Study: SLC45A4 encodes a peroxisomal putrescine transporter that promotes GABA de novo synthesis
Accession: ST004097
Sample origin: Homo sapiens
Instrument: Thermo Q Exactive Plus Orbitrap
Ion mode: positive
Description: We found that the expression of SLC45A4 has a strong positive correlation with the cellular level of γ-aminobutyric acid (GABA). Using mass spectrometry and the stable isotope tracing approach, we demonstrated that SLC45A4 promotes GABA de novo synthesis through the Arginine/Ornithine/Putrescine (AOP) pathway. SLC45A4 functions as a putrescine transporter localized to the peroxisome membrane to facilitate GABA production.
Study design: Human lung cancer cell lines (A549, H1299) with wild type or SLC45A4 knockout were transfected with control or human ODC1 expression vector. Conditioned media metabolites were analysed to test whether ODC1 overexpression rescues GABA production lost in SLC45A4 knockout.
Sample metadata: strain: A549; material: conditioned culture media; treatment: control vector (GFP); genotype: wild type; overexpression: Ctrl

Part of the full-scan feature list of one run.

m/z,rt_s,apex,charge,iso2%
253.044,1071,3.9e4,-,-
193.118,1071,3.9e4,-,-
406.280,1072,1.1e5,-,-
250.179,1072,4.1e4,-,-
302.269,1072,6.3e4,-,-
392.264,1072,1.0e5,-,-
214.180,1072,4.9e4,-,-
181.122,1072,4.3e4,-,-
222.170,1072,3.8e4,-,-
230.248,1073,1.2e5,-,-
326.217,1073,6.7e4,-,-
110.060,1073,8.0e4,-,-
246.170,1073,3.9e4,-,-
223.154,1073,1.3e5,-,-
233.078,1073,9.5e4,-,-
150.091,1073,5.6e4,-,-
206.129,1073,4.5e4,-,-
123.117,1073,4.4e4,-,-
414.270,1074,6.3e4,-,-
402.358,1074,5.2e4,-,-
272.258,1074,4.7e4,-,-
429.369,1074,4.5e4,-,-
179.128,1074,4.6e4,-,-
183.113,1074,4.3e4,-,-
276.196,1075,4.7e4,-,-
289.293,1075,4.7e4,-,-
394.301,1075,5.8e4,-,-
194.139,1075,4.0e4,-,-
213.148,1075,3.9e4,-,-
240.180,1076,6.8e4,-,-
384.326,1076,5.1e4,-,-
142.123,1076,4.0e4,-,-
372.319,1076,1.5e5,-,-
212.164,1076,1.0e5,-,-
392.287,1076,9.4e4,-,-
416.374,1076,8.2e4,-,-
413.266,1076,7.5e4,-,-
240.884,1076,4.4e4,-,-
268.176,1076,4.1e4,-,-
474.291,1076,4.0e4,-,-
